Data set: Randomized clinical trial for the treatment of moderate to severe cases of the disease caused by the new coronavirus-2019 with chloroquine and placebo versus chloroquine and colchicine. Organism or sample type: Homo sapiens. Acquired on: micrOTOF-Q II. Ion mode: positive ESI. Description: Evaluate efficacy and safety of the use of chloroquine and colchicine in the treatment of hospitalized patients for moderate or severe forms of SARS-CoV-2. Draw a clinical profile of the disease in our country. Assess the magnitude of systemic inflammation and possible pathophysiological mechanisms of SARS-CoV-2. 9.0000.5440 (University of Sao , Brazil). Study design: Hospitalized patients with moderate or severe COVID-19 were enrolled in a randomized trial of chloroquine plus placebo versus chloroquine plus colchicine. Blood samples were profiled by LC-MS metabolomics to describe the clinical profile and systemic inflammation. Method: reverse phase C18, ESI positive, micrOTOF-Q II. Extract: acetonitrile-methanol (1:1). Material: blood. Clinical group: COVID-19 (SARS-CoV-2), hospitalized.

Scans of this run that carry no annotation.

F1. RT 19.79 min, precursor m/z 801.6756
801.6791 ... 100, 184.0806 ... 16, 784.5736 ... 10, 672.9231 ... 8, 370.8048 ... 8, 185.0690 ... 7, 761.2479 ... 6, 704.5015 ... 6, 377.3089 ... 6, 460.1451 ... 6, 546.2322 ... 6, 104.0984 ... 6, 786.4291 ... 5, 565.2526 ... 5, 796.5887 ... 5, 124.9895 ... 5, 502.3741 ... 4, 783.6425 ... 4, 786.5927 ... 4, 399.1397 ... 4, 569.3033 ... 4, 506.3203 ... 4, 520.5152 ... 4, 709.5603 ... 4, 712.6105 ... 4, 701.4517 ... 4, 506.1589 ... 3, 637.4415 ... 3, 688.1383 ... 3, 798.2258 ... 3, 799.8873 ... 3, 502.5475 ... 3, 496.3904 ... 2, 797.8596 ... 2, 798.6243 ... 2, 370.2851 ... 2

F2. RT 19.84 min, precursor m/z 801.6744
801.6657 ... 100, 184.0728 ... 14, 294.0151 ... 8, 785.6063 ... 8, 105.0001 ... 8, 281.1906 ... 7, 356.1584 ... 7, 505.1527 ... 7, 350.1786 ... 7, 788.6562 ... 6, 104.1003 ... 6, 536.4280 ... 6, 575.2633 ... 6, 784.6631 ... 6, 308.1855 ... 5, 769.3755 ... 5, 434.2056 ... 5, 745.4857 ... 5, 763.1338 ... 5, 451.0633 ... 5, 361.0269 ... 4, 747.5868 ... 4, 267.8941 ... 4, 607.2545 ... 4, 367.9600 ... 4, 465.2118 ... 4, 528.9947 ... 4, 602.2112 ... 4, 772.2186 ... 4, 799.4114 ... 3, 553.8821 ... 3, 800.0856 ... 3, 518.4419 ... 2, 365.3608 ... 2, 267.0257 ... 2, 799.7682 ... 2

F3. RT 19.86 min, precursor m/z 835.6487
606.4292 ... 100, 285.0089 ... 77, 389.0644 ... 75, 285.9864 ... 73, 603.5187 ... 72, 725.1788 ... 72, 764.9199 ... 70, 741.1621 ... 69, 678.4492 ... 67, 408.8733 ... 66, 653.6301 ... 66, 162.0334 ... 61, 769.5611 ... 58, 537.4319 ... 56, 803.3968 ... 56, 264.2645 ... 55, 503.3037 ... 48, 517.3623 ... 47, 788.1706 ... 47, 617.5800 ... 44, 631.5707 ... 42, 740.5796 ... 42, 776.5377 ... 41, 652.5129 ... 39, 565.2653 ... 38, 808.5452 ... 36, 718.4803 ... 34, 792.5466 ... 31, 582.2648 ... 27, 638.1771 ... 27, 739.5656 ... 27, 783.4823 ... 27, 720.6102 ... 25, 700.7297 ... 20, 820.7884 ... 17, 654.5529 ... 16

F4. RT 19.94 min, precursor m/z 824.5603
824.5676 ... 100, 264.2681 ... 70, 808.6482 ... 62, 104.1051 ... 51, 338.1095 ... 45, 277.9403 ... 43, 528.3168 ... 36, 444.2447 ... 35, 671.1465 ... 34, 307.9646 ... 33, 553.3055 ... 33, 641.5058 ... 33, 524.5077 ... 32, 448.3041 ... 31, 654.5921 ... 30, 607.3532 ... 29, 765.5253 ... 29, 504.3391 ... 28, 785.2872 ... 27, 105.0785 ... 25, 767.4868 ... 25, 633.3936 ... 22, 766.4891 ... 22, 440.1638 ... 21, 792.4191 ... 21, 310.0000 ... 18, 820.6644 ... 17, 592.7213 ... 15, 502.2851 ... 14, 526.7224 ... 14, 701.4713 ... 14, 720.4592 ... 14, 630.5928 ... 13, 365.9605 ... 11, 71.0494 ... 10, 425.0566 ... 10

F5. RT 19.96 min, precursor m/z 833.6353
502.3540 ... 100, 800.3882 ... 84, 653.5813 ... 75, 146.9797 ... 72, 518.0810 ... 66, 652.5533 ... 66, 738.5701 ... 63, 786.7621 ... 60, 788.5500 ... 57, 362.1801 ... 55, 575.3076 ... 54, 678.4647 ... 54, 305.9872 ... 51, 212.2477 ... 49, 651.5303 ... 49, 535.4205 ... 48, 604.5152 ... 48, 546.2648 ... 46, 500.1298 ... 45, 775.5618 ... 45, 782.4241 ... 45, 805.1098 ... 45, 98.9778 ... 43, 612.6193 ... 43, 301.9581 ... 42, 540.2382 ... 42, 721.3475 ... 42, 819.3575 ... 42, 589.2607 ... 40, 799.5238 ... 40, 817.2010 ... 40, 408.0989 ... 39, 776.6164 ... 39, 801.3876 ... 37, 679.4404 ... 36, 700.4420 ... 36

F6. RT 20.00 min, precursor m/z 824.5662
767.4938 ... 100, 305.9884 ... 92, 297.9527 ... 90, 444.2805 ... 88, 742.5569 ... 88, 125.0086 ... 86, 369.2705 ... 86, 324.1593 ... 84, 778.3569 ... 84, 506.3510 ... 75, 542.2773 ... 71, 544.2900 ... 69, 713.5087 ... 69, 559.4933 ... 67, 605.3507 ... 67, 321.2726 ... 65, 502.3268 ... 63, 552.1188 ... 63, 264.2812 ... 61, 777.5056 ... 61, 804.5518 ... 59, 308.9164 ... 57, 348.9224 ... 57, 766.4488 ... 57, 505.2100 ... 55, 316.1152 ... 45, 511.1981 ... 43, 822.2249 ... 43, 306.7591 ... 41, 550.1949 ... 39, 808.3753 ... 39, 646.3469 ... 37, 787.6133 ... 37, 806.5583 ... 37, 516.6760 ... 33, 821.9094 ... 31

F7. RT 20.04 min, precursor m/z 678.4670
678.4631 ... 100, 676.4506 ... 5, 124.9978 ... 2, 98.9807 ... 2, 478.2018 ... 2, 578.8044 ... 2, 637.2852 ... 2, 86.0863 ... 2, 600.4371 ... 2, 490.2294 ... 2, 110.1008 ... 2, 184.0684 ... 2, 330.0403 ... 1, 413.9795 ... 1, 308.3182 ... 1, 355.2559 ... 1, 581.3925 ... 1, 104.1096 ... 1, 397.9133 ... 1, 582.2426 ... 1, 524.3629 ... 1, 353.1504 ... 1, 639.3277 ... 1, 394.2704 ... 1, 397.3901 ... 1, 495.3920 ... 1, 675.5126 ... 1, 581.2317 ... 1, 528.2863 ... 1, 287.1365 ... 1, 530.2750 ... 1, 531.3228 ... 1, 628.3674 ... 1, 564.7430 ... 1, 675.2758 ... 1, 520.3997 ... 1

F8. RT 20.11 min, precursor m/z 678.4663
678.4686 ... 100, 125.0032 ... 6, 676.4581 ... 4, 104.0989 ... 4, 124.1076 ... 2, 184.0765 ... 2, 439.2458 ... 2, 595.8076 ... 2, 600.6532 ... 2, 599.8819 ... 2, 638.3240 ... 2, 651.7905 ... 2, 339.8156 ... 1, 412.2088 ... 1, 308.2810 ... 1, 564.2924 ... 1, 657.4096 ... 1, 394.1819 ... 1, 311.2888 ... 1, 580.5516 ... 1, 626.0641 ... 1, 676.1143 ... 1, 674.9605 ... 1, 361.2301 ... 1, 448.2390 ... 1, 675.7180 ... 1, 676.8580 ... 1, 581.0406 ... 1, 674.6157 ... 1, 136.8870 ... 1, 335.3793 ... 1, 331.1394 ... 1, 496.5637 ... 1

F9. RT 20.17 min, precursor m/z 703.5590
703.5509 ... 100, 701.4697 ... 35, 124.9989 ... 28, 184.0735 ... 26, 515.9276 ... 16, 653.4930 ... 12, 427.2893 ... 12, 420.3288 ... 11, 503.2654 ... 11, 700.4500 ... 11, 349.8650 ... 10, 507.3712 ... 10, 337.2778 ... 10, 499.1397 ... 9, 308.3408 ... 8, 459.0569 ... 8, 598.3355 ... 8, 519.7024 ... 8, 249.7498 ... 7, 410.3220 ... 7, 563.7128 ... 7, 683.6089 ... 7, 492.2315 ... 6, 673.4341 ... 6, 382.8686 ... 6, 504.3517 ... 6, 701.8242 ... 6, 570.8873 ... 5, 685.5126 ... 5, 644.9141 ... 4, 273.9432 ... 4, 510.7284 ... 3, 624.7040 ... 3, 417.2888 ... 3, 369.1685 ... 2

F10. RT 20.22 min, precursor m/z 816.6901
816.6936 ... 100, 653.4007 ... 77, 266.9868 ... 75, 806.5401 ... 72, 277.9781 ... 66, 760.5565 ... 63, 745.4762 ... 61, 726.9614 ... 59, 124.9994 ... 52, 402.4708 ... 52, 808.5700 ... 48, 184.0748 ... 47, 266.0281 ... 47, 527.1782 ... 47, 799.5269 ... 46, 626.6180 ... 43, 551.3059 ... 42, 578.3379 ... 42, 597.2797 ... 42, 695.4700 ... 42, 765.5203 ... 42, 782.3875 ... 42, 809.8647 ... 39, 602.7709 ... 37, 784.4626 ... 37, 781.3633 ... 36, 800.3829 ... 36, 782.0482 ... 34, 788.6583 ... 34, 785.3954 ... 31, 769.4705 ... 30, 677.5483 ... 29, 781.4702 ... 29, 786.5866 ... 29, 802.5685 ... 27, 531.8663 ... 25

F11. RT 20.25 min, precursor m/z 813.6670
813.6641 ... 100, 184.0731 ... 16, 104.1091 ... 9, 124.9980 ... 8, 502.3197 ... 5, 264.2625 ... 5, 507.3629 ... 5, 98.9800 ... 4, 283.9950 ... 4, 297.0321 ... 4, 795.6399 ... 3, 523.3468 ... 3, 724.6144 ... 3, 796.5098 ... 3, 498.0188 ... 3, 703.4822 ... 3, 436.9692 ... 3, 632.5374 ... 3, 719.9927 ... 3, 312.2935 ... 3, 455.2697 ... 3, 603.5374 ... 3, 605.3513 ... 3, 808.5186 ... 3, 625.5002 ... 3, 771.4765 ... 3, 121.0913 ... 3, 185.0721 ... 3, 340.9691 ... 3, 785.6287 ... 3, 607.3619 ... 2, 608.5050 ... 2, 626.5712 ... 2, 373.2482 ... 2, 640.6094 ... 2, 797.6865 ... 2

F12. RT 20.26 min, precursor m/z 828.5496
646.4755 ... 100, 786.5809 ... 83, 770.4827 ... 77, 91.0496 ... 32, 771.5016 ... 31, 231.2184 ... 28, 93.0817 ... 27, 86.0915 ... 25, 787.6086 ... 25, 594.0659 ... 24, 665.4443 ... 24, 769.4650 ... 24, 371.1594 ... 23, 105.0727 ... 21, 680.1956 ... 21, 695.3929 ... 21, 647.4796 ... 20, 824.7446 ... 20, 185.0703 ... 18, 645.6809 ... 18, 624.5312 ... 18, 769.7886 ... 18, 95.0760 ... 17, 464.2691 ... 16, 825.5076 ... 16, 795.3461 ... 16, 774.5909 ... 15, 650.5684 ... 15, 824.9651 ... 14, 124.9877 ... 13, 739.9901 ... 12, 378.2912 ... 12, 825.2505 ... 12, 606.5407 ... 11, 618.2660 ... 11, 378.8069 ... 10

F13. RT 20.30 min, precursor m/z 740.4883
740.4786 ... 100, 599.4896 ... 19, 124.9980 ... 6, 681.3931 ... 6, 600.4965 ... 5, 98.9782 ... 4, 557.4076 ... 4, 184.0749 ... 4, 682.4020 ... 4, 146.9756 ... 2, 658.2169 ... 2, 737.2982 ... 2, 738.4222 ... 2, 565.3624 ... 2, 683.5435 ... 2, 95.0402 ... 2, 603.3349 ... 2, 117.0635 ... 2, 521.8282 ... 2, 629.0032 ... 2, 93.0595 ... 2, 565.9943 ... 2, 374.2308 ... 2, 683.4049 ... 2, 719.3613 ... 2, 104.1064 ... 2, 361.2881 ... 2, 543.6503 ... 2, 586.8212 ... 2, 630.8981 ... 2, 636.4023 ... 2, 676.3690 ... 2, 684.5819 ... 2, 295.2109 ... 1, 233.7645 ... 1, 680.4487 ... 1

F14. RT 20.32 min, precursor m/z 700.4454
700.4511 ... 100, 184.0701 ... 8, 641.3672 ... 7, 124.9923 ... 6, 286.1543 ... 5, 127.0316 ... 5, 504.2895 ... 4, 503.3000 ... 4, 624.5251 ... 3, 683.6010 ... 3, 118.0972 ... 3, 475.6939 ... 3, 410.0019 ... 3, 678.1697 ... 3, 685.6348 ... 3, 471.2401 ... 3, 635.9987 ... 3, 289.0471 ... 2, 642.3680 ... 2, 601.4539 ... 2, 621.2953 ... 2, 563.6170 ... 2, 639.3278 ... 2, 426.3099 ... 2, 229.0272 ... 2, 517.2104 ... 2, 619.1392 ... 2, 685.4792 ... 2, 518.3712 ... 2, 675.0867 ... 2, 445.2372 ... 2, 643.3503 ... 2, 125.0696 ... 1, 559.0860 ... 1, 698.3897 ... 1, 559.7001 ... 1

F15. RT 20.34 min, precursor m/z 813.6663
813.6589 ... 100, 184.0827 ... 19, 124.9993 ... 13, 806.5840 ... 11, 104.0983 ... 10, 185.0831 ... 10, 142.1555 ... 5, 293.9682 ... 5, 625.0196 ... 5, 506.3565 ... 5, 319.1152 ... 4, 576.9452 ... 4, 796.6631 ... 4, 531.3828 ... 4, 787.6326 ... 4, 645.5162 ... 4, 342.2991 ... 4, 701.2211 ... 4, 603.6606 ... 4, 799.6418 ... 4, 377.1307 ... 3, 608.6259 ... 3, 628.6769 ... 3, 755.4958 ... 3, 792.1168 ... 3, 464.3153 ... 3, 574.4750 ... 3, 786.8447 ... 3, 644.3542 ... 3, 800.5769 ... 3, 619.9402 ... 3, 767.6534 ... 3, 795.6881 ... 3, 808.6066 ... 3, 782.2957 ... 3, 812.0919 ... 2

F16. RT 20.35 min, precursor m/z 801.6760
801.6825 ... 100, 124.9954 ... 35, 619.4548 ... 15, 104.0902 ... 14, 184.0839 ... 12, 445.5473 ... 11, 660.4225 ... 11, 98.9795 ... 9, 185.0838 ... 9, 732.7582 ... 9, 745.5111 ... 9, 91.0378 ... 8, 383.1685 ... 8, 743.4118 ... 7, 297.0741 ... 7, 727.6414 ... 7, 503.3713 ... 7, 423.2235 ... 6, 265.2947 ... 6, 778.6833 ... 6, 591.3979 ... 6, 659.3469 ... 6, 608.1013 ... 6, 502.3351 ... 5, 666.4695 ... 5, 797.4472 ... 5, 746.6045 ... 5, 782.5519 ... 5, 784.4633 ... 5, 744.5900 ... 4, 543.9667 ... 4, 696.8868 ... 4, 786.5457 ... 4

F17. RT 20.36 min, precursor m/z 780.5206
780.5163 ... 100, 124.9970 ... 14, 184.0892 ... 9, 104.0985 ... 8, 718.4930 ... 5, 109.1238 ... 4, 98.9843 ... 4, 209.1895 ... 4, 474.5288 ... 4, 711.3676 ... 4, 362.3741 ... 4, 361.2812 ... 4, 394.1858 ... 4, 463.4707 ... 4, 464.9884 ... 4, 686.5347 ... 3, 290.8467 ... 3, 585.0843 ... 3, 767.6445 ... 3, 276.7780 ... 3, 322.3274 ... 3, 484.2529 ... 3, 640.5472 ... 3, 763.6171 ... 2, 767.4005 ... 2, 576.1712 ... 2, 356.2871 ... 2, 419.8825 ... 2, 735.6216 ... 2, 767.0913 ... 2, 725.4725 ... 2, 547.2006 ... 2, 744.5736 ... 2, 460.9749 ... 2

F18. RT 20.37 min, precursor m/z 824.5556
824.5647 ... 100, 769.4682 ... 30, 479.3454 ... 16, 807.6861 ... 13, 95.0800 ... 12, 298.0652 ... 12, 727.7377 ... 12, 808.6157 ... 11, 474.2916 ... 10, 503.3057 ... 10, 502.3064 ... 10, 549.4714 ... 10, 416.1584 ... 9, 560.2316 ... 9, 649.4351 ... 9, 309.2832 ... 9, 363.9795 ... 9, 642.4537 ... 8, 777.4078 ... 8, 623.4937 ... 8, 810.6390 ... 8, 610.5269 ... 8, 406.2970 ... 7, 809.6600 ... 7, 125.0049 ... 7, 580.1993 ... 7, 109.0903 ... 7, 480.3255 ... 7, 544.4964 ... 7, 664.2230 ... 7, 766.4591 ... 7, 774.8364 ... 7, 767.4657 ... 6, 820.8107 ... 6, 443.1904 ... 6, 780.2027 ... 6

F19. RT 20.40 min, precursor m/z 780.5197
780.5125 ... 100, 184.0749 ... 22, 124.9958 ... 19, 420.3264 ... 9, 639.5637 ... 7, 723.4142 ... 6, 638.4313 ... 6, 361.2552 ... 6, 126.9990 ... 5, 778.8431 ... 5, 365.3528 ... 5, 311.2031 ... 4, 683.3773 ... 4, 349.0302 ... 4, 725.9167 ... 4, 720.5161 ... 3, 734.4390 ... 3, 104.1142 ... 3, 362.2696 ... 3, 545.0666 ... 3, 725.4929 ... 3, 739.5405 ... 3, 558.5621 ... 3, 684.9780 ... 3, 533.5898 ... 2, 663.8336 ... 2, 390.2945 ... 2, 717.5061 ... 2, 448.2187 ... 2, 587.3408 ... 2, 756.3524 ... 2

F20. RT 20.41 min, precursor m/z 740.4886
740.4813 ... 100, 599.4997 ... 26, 600.5204 ... 12, 124.9930 ... 11, 389.3003 ... 5, 361.2718 ... 5, 104.1027 ... 4, 601.5144 ... 4, 97.0915 ... 4, 184.0694 ... 4, 310.2705 ... 4, 738.4377 ... 4, 105.0696 ... 3, 293.2751 ... 3, 299.2468 ... 3, 693.1332 ... 3, 124.0107 ... 3, 423.3521 ... 3, 339.3031 ... 3, 677.4795 ... 3, 736.3549 ... 3, 387.2890 ... 3, 308.2847 ... 2, 559.4416 ... 2, 680.5039 ... 2, 449.9820 ... 2, 615.3689 ... 2, 704.5540 ... 2, 737.4655 ... 2, 413.0325 ... 2, 526.9564 ... 2, 558.4012 ... 2, 499.1811 ... 2, 475.6956 ... 2, 557.3912 ... 2, 600.2712 ... 2

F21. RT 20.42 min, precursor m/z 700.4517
700.4523 ... 100, 125.0000 ... 6, 137.1312 ... 4, 517.4584 ... 4, 184.0679 ... 3, 586.9705 ... 3, 619.3684 ... 3, 302.2065 ... 3, 642.3780 ... 3, 417.3727 ... 3, 504.4067 ... 3, 104.1004 ... 2, 480.0135 ... 2, 698.3493 ... 2, 641.3572 ... 2, 497.1527 ... 2, 669.2861 ... 2, 589.0287 ... 2, 503.3058 ... 2, 681.2811 ... 2, 409.3566 ... 2, 536.9429 ... 2, 698.8031 ... 2, 687.4825 ... 1, 503.8363 ... 1, 544.5312 ... 1, 687.0626 ... 1, 500.4662 ... 1, 104.9654 ... 1, 390.2680 ... 1, 434.8091 ... 1, 496.3268 ... 1, 675.7704 ... 1, 696.3978 ... 1, 638.9039 ... 1, 698.0543 ... 1

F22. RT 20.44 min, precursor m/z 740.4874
740.4810 ... 100, 599.4953 ... 23, 124.9969 ... 10, 600.5176 ... 9, 184.0766 ... 8, 738.3998 ... 5, 644.4913 ... 4, 570.4439 ... 3, 289.9741 ... 3, 478.2898 ... 3, 342.0721 ... 3, 117.0684 ... 3, 613.7490 ... 3, 450.0585 ... 3, 658.5389 ... 3, 678.4609 ... 3, 104.1076 ... 2, 312.0828 ... 2, 335.9820 ... 2, 309.2785 ... 2, 361.2803 ... 2, 430.9235 ... 2, 683.4968 ... 2, 481.4112 ... 2, 556.4370 ... 2, 663.1582 ... 2, 504.4239 ... 2, 565.3716 ... 2, 681.3824 ... 2, 736.8157 ... 2, 434.2102 ... 2, 682.4061 ... 2, 723.6949 ... 2, 284.9760 ... 2, 477.3604 ... 1, 602.5042 ... 1

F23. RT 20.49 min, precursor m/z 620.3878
620.3891 ... 100, 124.9950 ... 7, 562.3682 ... 3, 423.4695 ... 3, 496.3366 ... 3, 114.0925 ... 3, 467.3549 ... 3, 604.4233 ... 3, 618.3856 ... 3, 507.4005 ... 3, 516.8297 ... 2, 617.6261 ... 2, 394.9798 ... 2, 493.2785 ... 2, 560.8755 ... 2, 549.4792 ... 2, 98.9758 ... 1, 382.1410 ... 1, 478.8057 ... 1, 104.0740 ... 1, 560.2473 ... 1, 616.9011 ... 1, 617.7858 ... 1, 618.0807 ... 1, 449.3518 ... 1

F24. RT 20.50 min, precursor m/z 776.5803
776.5759 ... 100, 184.0691 ... 11, 104.1030 ... 9, 107.0930 ... 8, 308.1677 ... 8, 268.0226 ... 7, 726.4260 ... 7, 387.3062 ... 6, 264.9310 ... 6, 574.2268 ... 6, 640.7866 ... 5, 420.3113 ... 5, 758.5237 ... 5, 734.4657 ... 5, 768.5139 ... 5, 451.3053 ... 4, 713.4908 ... 4, 446.2607 ... 4, 637.5261 ... 4, 361.2971 ... 4, 603.1219 ... 4, 80.9066 ... 4, 636.5388 ... 3, 712.5336 ... 3, 284.8252 ... 3, 774.8889 ... 3, 353.2651 ... 3

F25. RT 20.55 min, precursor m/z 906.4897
305.9698 ... 100, 104.1000 ... 80, 430.1354 ... 25, 527.2610 ... 25, 278.0063 ... 24, 474.2198 ... 23, 478.3466 ... 20, 569.2316 ... 20, 810.5847 ... 20, 560.2000 ... 19, 425.1062 ... 19, 419.2467 ... 18, 341.3226 ... 16, 889.4547 ... 16, 828.5533 ... 15, 837.4241 ... 15, 764.5069 ... 14, 113.0382 ... 14, 306.9691 ... 14, 808.8557 ... 14, 809.4908 ... 13, 787.6089 ... 12, 623.5018 ... 12, 590.2824 ... 11, 554.9269 ... 11, 583.2194 ... 11, 863.3685 ... 10, 306.6848 ... 10, 808.5692 ... 10, 904.8587 ... 10, 339.1422 ... 9, 630.0640 ... 8, 304.7438 ... 7, 306.7892 ... 7, 873.4722 ... 7, 904.1195 ... 7

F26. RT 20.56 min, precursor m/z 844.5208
787.5807 ... 100, 786.4321 ... 65, 184.0971 ... 35, 460.2578 ... 30, 321.0627 ... 29, 506.3209 ... 26, 844.5227 ... 24, 576.3036 ... 20, 806.5289 ... 20, 373.9406 ... 19, 787.8843 ... 19, 788.4930 ... 18, 810.4777 ... 18, 662.4334 ... 18, 705.4908 ... 18, 713.2486 ... 16, 785.4418 ... 16, 682.1770 ... 15, 802.5292 ... 15, 841.4152 ... 14, 788.0735 ... 13, 828.5138 ... 13, 524.3668 ... 13, 809.4727 ... 13, 480.0442 ... 12, 502.3091 ... 11, 792.9673 ... 11, 716.9742 ... 10, 785.8668 ... 10, 461.1972 ... 10, 785.3074 ... 10, 832.5383 ... 10, 318.9828 ... 9, 506.8510 ... 9, 786.6392 ... 9, 458.0841 ... 9

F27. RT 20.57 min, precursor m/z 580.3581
580.3531 ... 100, 124.9972 ... 13, 493.8983 ... 8, 283.1840 ... 6, 422.0078 ... 5, 292.1065 ... 5, 426.0897 ... 5, 344.8827 ... 4, 377.1820 ... 4, 506.3359 ... 4, 265.2684 ... 4, 424.1439 ... 4, 98.9789 ... 4, 397.3653 ... 4, 264.9681 ... 3, 420.0550 ... 3, 370.3883 ... 2, 339.8368 ... 2, 228.8799 ... 2, 578.5377 ... 2, 184.0433 ... 1, 478.2899 ... 1

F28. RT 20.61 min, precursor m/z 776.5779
776.5781 ... 100, 390.2796 ... 5, 105.0667 ... 5, 772.7064 ... 4, 313.2727 ... 4, 725.5182 ... 4, 658.0981 ... 4, 749.5809 ... 4, 459.1654 ... 4, 721.5656 ... 4, 597.4218 ... 4, 109.1051 ... 4, 637.5290 ... 3, 718.4897 ... 3, 184.0590 ... 3, 504.3480 ... 3, 623.4074 ... 3, 592.4325 ... 3, 745.5489 ... 3, 506.3680 ... 2, 643.3475 ... 2, 718.7194 ... 2, 774.1033 ... 2, 537.3992 ... 2, 392.4009 ... 2, 79.0135 ... 2, 361.2894 ... 2, 773.0316 ... 2

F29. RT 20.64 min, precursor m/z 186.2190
130.1520 ... 100, 186.2190 ... 44, 118.9787 ... 34, 117.9709 ... 14

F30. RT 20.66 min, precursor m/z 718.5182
718.5123 ... 100, 184.0686 ... 13, 124.9992 ... 11, 716.5407 ... 10, 619.3815 ... 7, 285.0763 ... 5, 630.4099 ... 5, 701.9429 ... 4, 715.5801 ... 4, 646.5722 ... 4, 660.4116 ... 4, 654.4064 ... 3, 242.0614 ... 3, 601.0924 ... 3, 715.7236 ... 3, 335.1633 ... 3, 385.2589 ... 3, 574.5084 ... 3, 364.3896 ... 3, 484.2018 ... 3, 594.3755 ... 3, 357.8535 ... 3, 359.2422 ... 3, 478.3542 ... 2, 332.9971 ... 2, 558.6118 ... 2, 579.5179 ... 2, 663.3334 ... 2, 599.6862 ... 2, 581.4744 ... 2, 575.4753 ... 2, 98.9835 ... 2, 336.1794 ... 2, 658.3848 ... 2, 701.3326 ... 2, 185.0871 ... 2
